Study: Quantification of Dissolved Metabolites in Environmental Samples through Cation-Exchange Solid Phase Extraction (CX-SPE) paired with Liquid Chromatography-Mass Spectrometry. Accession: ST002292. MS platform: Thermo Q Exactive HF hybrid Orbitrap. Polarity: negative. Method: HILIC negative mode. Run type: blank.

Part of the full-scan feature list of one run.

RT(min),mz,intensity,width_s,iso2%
8.13,190.073,3.7e5,4,-
8.13,174.078,3.6e5,4,-
8.13,161.083,3.5e5,4,-
8.13,162.078,3.5e5,4,-
8.13,256.086,3.5e5,110,-
8.13,203.094,3.5e5,4,-
8.13,135.056,3.4e5,4,-
8.13,204.089,3.3e5,6,-
8.13,228.089,3.2e5,4,-
8.13,183.067,3.2e5,5,-
8.13,174.067,3.1e5,4,-
8.13,94.040,3.0e5,4,-
8.13,97.040,3.0e5,4,-
8.13,111.019,3.0e5,4,-
8.16,80.964,5.5e5,169,-
8.57,96.976,8.7e5,35,-
8.59,61.987,2.0e6,4,-
8.62,172.957,2.6e6,39,-
8.62,154.947,1.2e6,39,-
8.63,170.996,4.7e5,138,-
8.67,248.974,4.7e7,4,-
8.67,106.040,3.1e7,4,3
8.67,166.054,2.8e7,530,4
8.67,80.916,1.8e7,4,-
8.67,78.918,1.5e7,4,-
8.67,132.056,9.8e6,4,-
8.67,121.051,8.2e6,4,-
8.67,109.040,6.7e6,4,-
8.67,145.051,6.5e6,4,-
8.67,61.987,5.8e6,5,-
8.67,82.040,5.2e6,4,-
8.67,83.024,4.8e6,4,-
8.67,133.051,4.2e6,4,-
8.67,118.040,4.0e6,4,-
8.67,171.067,3.9e6,4,-
8.67,91.029,3.8e6,4,-
8.67,66.009,3.7e6,5,-
8.67,157.051,3.6e6,4,-
8.67,120.056,3.3e6,4,-
8.67,130.040,3.3e6,4,-
8.67,148.051,3.2e6,4,-
8.67,159.067,2.9e6,4,-
8.67,90.009,2.8e6,4,-
8.67,147.067,2.5e6,4,-
8.67,173.083,2.4e6,4,-
8.67,163.062,2.2e6,4,-
8.67,136.051,2.2e6,4,-
8.67,175.062,2.0e6,4,-
8.67,105.045,1.8e6,4,-
8.67,92.024,1.8e6,4,-
8.67,135.067,1.7e6,4,-
8.67,186.078,1.4e6,4,-
8.67,65.013,1.4e6,4,-
8.67,146.072,1.4e6,4,-
8.67,150.067,1.4e6,4,-
8.67,108.019,1.4e6,4,-
8.67,144.056,1.3e6,4,-
8.67,95.024,1.3e6,4,-
8.67,200.094,1.3e6,4,-
8.67,172.062,1.2e6,4,-
8.67,107.024,1.2e6,4,-
8.67,123.056,1.2e6,4,-
8.67,162.067,1.2e6,4,-
8.67,198.079,1.2e6,4,-
8.67,160.062,1.1e6,6,-
8.67,189.078,1.1e6,4,-
8.67,184.063,1.1e6,4,-
8.67,68.013,1.0e6,4,-
8.67,124.051,1.0e6,4,-
8.67,108.056,1.0e6,4,-
8.67,119.024,9.7e5,4,-
8.67,177.078,9.1e5,4,-
8.67,149.046,9.1e5,4,-
8.67,185.083,9.1e5,4,-
8.67,179.057,8.8e5,4,-
8.67,104.024,8.4e5,6,-
8.67,202.073,8.3e5,4,-
8.67,161.046,8.1e5,5,-
8.67,201.078,8.0e5,4,-
8.67,206.047,8.0e5,48,-
8.67,187.062,7.9e5,4,-
8.67,225.090,7.9e5,5,-
8.67,93.008,7.9e5,4,-
8.67,160.051,7.8e5,4,-
8.67,138.067,7.8e5,4,-
8.67,94.040,7.7e5,6,-
8.67,96.959,7.7e5,4,-
8.67,210.079,7.6e5,4,-
8.67,134.072,7.4e5,4,-
8.67,97.040,7.3e5,4,-
8.67,158.047,7.3e5,4,-
8.67,116.025,7.1e5,5,-
8.67,183.067,6.8e5,4,-
8.67,135.056,6.4e5,4,-
8.67,174.067,6.3e5,6,-
8.67,142.917,6.3e5,7,-
8.67,216.089,6.2e5,4,-
8.67,98.024,6.2e5,4,-
8.67,173.046,6.1e5,4,-
8.67,117.020,5.7e5,10,-
8.67,174.078,5.6e5,4,-
8.67,196.064,5.4e5,4,-
8.67,161.083,5.3e5,4,-
8.67,158.072,5.2e5,5,-
8.67,111.019,5.2e5,4,-
8.67,156.056,5.2e5,4,-
8.67,151.062,5.0e5,4,-
8.67,148.952,5.0e5,4,-
8.67,72.992,4.9e5,4,-
8.67,94.004,4.9e5,7,-
8.67,84.019,4.8e5,4,-
8.67,191.094,4.8e5,5,-
8.67,67.029,4.8e5,4,-
8.67,65.997,4.7e5,4,-
8.67,96.056,4.6e5,4,-
8.67,190.073,4.5e5,4,-
8.67,89.013,4.4e5,4,-
8.67,169.052,4.4e5,4,-
8.67,152.046,4.2e5,5,-
8.67,204.089,4.1e5,5,-
8.67,223.074,4.0e5,6,-
8.67,110.071,4.0e5,4,-
8.67,164.046,4.0e5,5,-
8.67,228.089,3.9e5,4,-
8.67,139.051,3.9e5,4,-
8.67,164.082,3.8e5,5,-
8.67,199.074,3.8e5,6,-
8.67,96.008,3.8e5,4,-
8.67,137.046,3.8e5,8,-
8.67,203.094,3.6e5,4,-
8.67,94.029,3.6e5,4,-
8.67,111.055,3.6e5,4,-
8.67,182.047,3.6e5,5,-
8.67,200.058,3.6e5,5,-
8.67,201.089,3.5e5,8,-
8.67,237.090,3.5e5,6,-
8.67,191.057,3.4e5,4,-
8.67,165.078,3.4e5,4,-
8.67,99.019,3.3e5,7,-
8.67,162.078,3.3e5,4,-
8.67,127.050,3.3e5,4,-
8.67,176.083,3.3e5,5,-
8.67,112.040,3.3e5,5,-
8.67,211.074,3.2e5,6,-
8.67,188.058,3.1e5,6,-
8.67,119.061,3.1e5,5,-
8.67,114.019,3.0e5,4,-
8.73,61.987,2.1e6,13,-
8.85,96.976,7.7e5,12,-
8.88,167.836,3.8e5,24,-
8.90,91.029,7.6e5,23,-
9.01,134.894,3.6e5,19,-
9.02,132.867,6.6e5,20,-
9.02,134.864,4.8e5,19,-
9.02,169.833,4.5e5,25,-
9.06,208.935,4.9e6,21,-
9.06,246.058,3.5e6,17,37
9.06,210.932,2.0e6,20,-
9.06,92.927,1.6e6,14,-
9.06,196.065,1.2e6,17,4
9.06,96.969,1.1e6,14,-
9.06,330.920,3.4e5,9,47
9.06,70.945,3.2e5,11,-
9.07,94.924,1.1e6,13,-
9.07,98.966,5.1e5,15,-
9.07,209.934,5.0e5,20,-
9.07,257.939,3.2e5,26,-
9.10,96.976,7.1e5,7,-
9.15,286.913,8.8e5,28,-
9.15,91.029,6.3e5,7,-
9.15,288.910,3.9e5,28,-
9.15,61.017,3.1e5,6,-
9.18,61.017,3.5e5,5,-
9.21,80.964,4.3e5,37,-
9.26,61.987,1.8e6,22,-
9.34,61.987,1.8e6,4,-
9.40,132.056,3.3e6,4,-
9.40,80.916,2.5e6,4,-
9.40,121.051,2.1e6,4,-
9.40,109.040,2.0e6,10,-
9.40,78.918,2.0e6,4,-
9.40,145.051,1.6e6,4,-
9.40,171.067,1.4e6,4,-
9.40,91.029,1.3e6,11,-
9.40,82.040,1.2e6,9,-
9.40,148.051,1.2e6,4,-
9.40,133.051,1.1e6,4,-
9.40,118.040,1.1e6,4,-
9.40,66.009,9.7e5,5,-
9.40,157.051,9.4e5,4,-
9.40,163.062,9.4e5,4,-
9.40,246.057,9.1e5,4,-
9.40,130.040,9.1e5,4,-
9.40,159.067,9.0e5,4,-
9.40,136.051,8.8e5,4,-
9.40,173.083,7.9e5,3,-
9.40,147.067,7.3e5,4,-
9.40,175.062,7.1e5,4,-
9.40,105.045,6.8e5,7,-
9.40,90.009,6.0e5,4,-
9.40,186.078,5.5e5,4,-
9.40,198.078,5.3e5,4,-
9.40,189.078,5.1e5,4,-
9.40,135.067,5.1e5,5,-
9.40,162.067,5.1e5,4,-
9.40,202.073,4.9e5,5,-
9.40,146.072,4.8e5,4,-
9.40,200.094,4.8e5,4,-
9.40,177.078,4.7e5,4,-
9.40,172.062,4.7e5,4,-
9.40,179.057,4.3e5,5,-
9.40,108.019,4.1e5,3,-
9.40,144.056,4.1e5,4,-
9.40,225.089,4.1e5,5,-
9.40,161.046,3.7e5,4,-
9.40,187.062,3.6e5,4,-
9.40,95.024,3.5e5,11,-
9.40,149.046,3.4e5,4,-
9.40,160.062,3.4e5,6,-
9.40,160.051,3.4e5,6,-
9.40,216.089,3.3e5,5,-
9.40,184.062,3.3e5,4,-
9.40,196.065,3.3e5,4,-
9.40,185.083,3.0e5,4,-
9.46,206.047,4.4e5,96,-
9.48,61.987,1.9e6,6,-
9.54,135.944,6.1e5,41,-
9.70,96.976,9.0e5,44,-
9.73,135.944,7.2e5,14,-
9.84,128.032,1.8e6,12,-
9.85,80.964,8.8e5,21,-
9.92,61.017,3.3e5,9,-
9.95,61.987,2.0e6,24,-
9.98,65.013,8.3e5,8,-
10.06,76.969,4.1e6,626,-
10.22,109.040,1.2e6,39,-
10.22,120.056,5.6e5,9,-
10.22,137.940,3.3e5,154,-
10.28,61.017,3.3e5,7,-
10.38,61.987,2.3e6,56,-
10.55,195.051,4.3e5,31,-
10.66,135.944,8.3e5,51,-
10.66,77.968,3.2e5,528,-
10.89,120.056,6.0e5,40,-
10.89,61.001,3.5e5,5,-
10.94,96.976,1.0e6,92,-
10.97,95.979,1.4e6,554,-
10.97,121.029,4.0e5,26,-
10.98,94.980,2.8e7,600,-
10.98,172.957,4.9e6,121,-
10.98,154.947,2.2e6,120,-
10.98,135.944,7.9e5,66,-
11.03,91.029,1.1e6,50,-
11.03,65.013,9.2e5,5,-
11.03,92.024,6.2e5,5,-
11.03,66.009,3.6e5,4,-
11.03,65.997,3.0e5,5,-
11.13,173.957,5.3e5,119,-
11.13,174.954,3.4e5,121,-
11.16,61.987,2.0e6,18,-
11.16,232.925,8.4e5,118,-
11.27,121.029,5.4e5,20,-
11.29,165.019,1.4e6,17,-
11.34,61.987,1.8e6,11,-
11.43,80.964,7.0e5,103,-
11.47,351.042,4.0e5,20,-
11.61,96.976,6.5e5,9,-
11.64,109.040,1.5e6,104,-
11.64,92.024,5.9e5,21,-
11.64,105.045,5.8e5,12,-
11.64,90.009,3.2e5,16,-
11.69,61.987,2.0e6,15,-
11.74,82.040,5.6e5,361,-
11.76,105.045,4.7e5,82,-
11.77,61.987,1.9e6,8,-
11.85,80.964,4.7e5,10,-
11.90,61.987,1.8e6,5,-
11.94,96.976,8.1e5,41,-
11.94,116.928,4.5e5,9,-
11.99,61.987,1.9e6,8,-
12.00,80.964,4.2e5,19,-
12.08,122.967,3.2e5,158,-
12.20,61.987,1.9e6,13,-
12.31,61.987,1.7e6,4,-
12.33,61.001,4.0e5,7,-
12.36,96.976,7.1e5,4,-
12.36,80.964,6.6e5,45,-
12.41,96.976,7.4e5,24,-
12.41,61.001,3.5e5,17,-
12.62,61.987,1.8e6,17,-
12.62,389.127,3.7e5,11,-
12.64,353.150,4.1e6,12,2
12.64,352.147,5.4e5,11,-
12.64,375.132,3.2e5,12,-
12.70,121.043,4.2e6,13,1
12.70,171.016,3.3e5,15,-
12.70,77.053,3.2e5,13,-
12.72,117.018,4.3e5,18,-
12.82,96.976,6.0e5,6,-
12.93,61.987,1.7e6,17,-
12.95,162.959,3.6e5,191,-
12.97,228.932,4.0e5,174,-
12.98,96.976,5.6e5,27,-
13.07,109.040,1.7e6,36,-
13.07,66.009,3.4e5,12,-
13.12,61.987,1.7e6,18,-
13.20,133.013,1.4e6,35,-
13.20,61.017,3.0e5,6,-
13.35,100.985,5.3e5,275,-
13.40,61.987,1.6e6,14,-
13.60,109.040,1.6e6,46,-
13.60,96.959,5.2e5,68,-
13.65,61.987,1.7e6,25,-
13.72,96.976,5.2e5,27,-
13.81,96.976,4.8e5,14,-
13.90,100.985,4.7e5,20,-
13.91,66.009,3.0e5,15,-
13.96,122.967,3.2e5,537,-
14.09,95.979,6.6e5,290,-
14.22,61.987,1.6e6,29,-
14.25,100.985,4.9e5,209,-
14.25,96.976,4.3e5,14,-
14.27,80.964,5.9e5,118,-
14.32,90.009,3.1e5,15,-
14.43,135.944,7.1e5,96,-
14.51,92.024,5.7e5,81,-
14.53,96.976,4.2e5,6,-
14.58,137.940,3.0e5,42,-
14.72,88.987,1.1e6,25,-
14.74,118.941,1.0e6,34,-
14.76,96.959,1.3e7,30,-
14.77,98.955,5.8e5,28,-
14.90,61.987,1.5e6,24,-
15.00,96.976,3.9e5,11,-
15.10,61.987,1.2e6,4,-
15.17,80.964,6.0e5,46,-
15.22,96.976,4.0e5,14,-
15.38,96.976,3.8e5,15,-
15.48,61.987,1.3e6,10,-
15.61,96.976,3.7e5,24,-
15.64,61.987,1.2e6,14,-
15.80,116.928,3.1e5,19,-
15.82,120.971,3.2e5,50,-
15.93,92.024,6.5e5,96,-
15.93,105.045,5.5e5,85,-
15.95,61.987,1.2e6,12,-
16.08,116.928,2.4e6,37,-
16.09,194.906,1.4e6,25,-
16.14,134.894,3.0e5,37,-
16.26,96.976,3.4e5,49,-
16.37,61.987,1.1e6,14,-
16.50,80.964,6.0e5,126,-
16.52,61.001,4.7e5,29,-
16.55,61.987,1.5e6,8,-
16.62,61.987,1.3e6,5,-
16.92,61.987,1.2e6,8,-
17.28,105.045,4.8e5,48,-
17.28,95.024,3.3e5,107,-
17.43,61.987,1.3e6,39,-
17.54,82.029,5.0e5,146,-
17.54,107.024,3.5e5,129,-
17.54,95.024,3.2e5,8,-
17.80,61.987,1.1e6,15,-
17.85,130.040,4.9e5,12,-
17.90,118.008,5.0e5,343,-
17.90,108.019,3.1e5,20,-
18.24,61.987,1.3e6,11,-
18.24,172.970,6.3e5,422,-
18.24,100.985,5.1e5,81,-
18.24,107.024,3.5e5,23,-
18.24,61.001,3.2e5,11,-
18.41,61.987,1.0e6,4,-
18.45,80.964,5.2e5,51,-
18.68,61.987,1.3e6,38,-
18.68,154.959,5.1e5,449,-
18.68,61.001,3.6e5,21,-
18.71,124.051,3.6e5,69,-
18.71,93.008,3.0e5,64,-
18.80,95.979,4.3e5,105,-
18.88,120.056,8.2e5,108,-
18.88,121.051,7.5e5,31,-
18.88,130.040,6.7e5,114,-
18.88,105.045,6.5e5,62,-
18.88,90.009,5.0e5,8,-
19.04,123.055,4.4e5,91,-
19.06,120.971,4.6e5,195,-
19.20,120.971,4.2e5,15,-
19.32,61.987,1.3e6,8,-
19.40,120.971,4.3e5,27,-
19.51,61.987,1.2e6,14,-
19.53,95.024,4.4e5,108,-
19.58,124.051,4.1e5,44,-
19.59,107.024,5.0e5,66,-
19.64,80.964,6.4e5,167,-
19.64,61.001,4.2e5,47,-
19.67,61.987,1.2e6,7,-
19.74,92.024,9.1e5,86,-
19.74,120.056,8.2e5,52,-
19.76,81.045,8.7e5,92,-
19.76,105.045,7.1e5,56,-
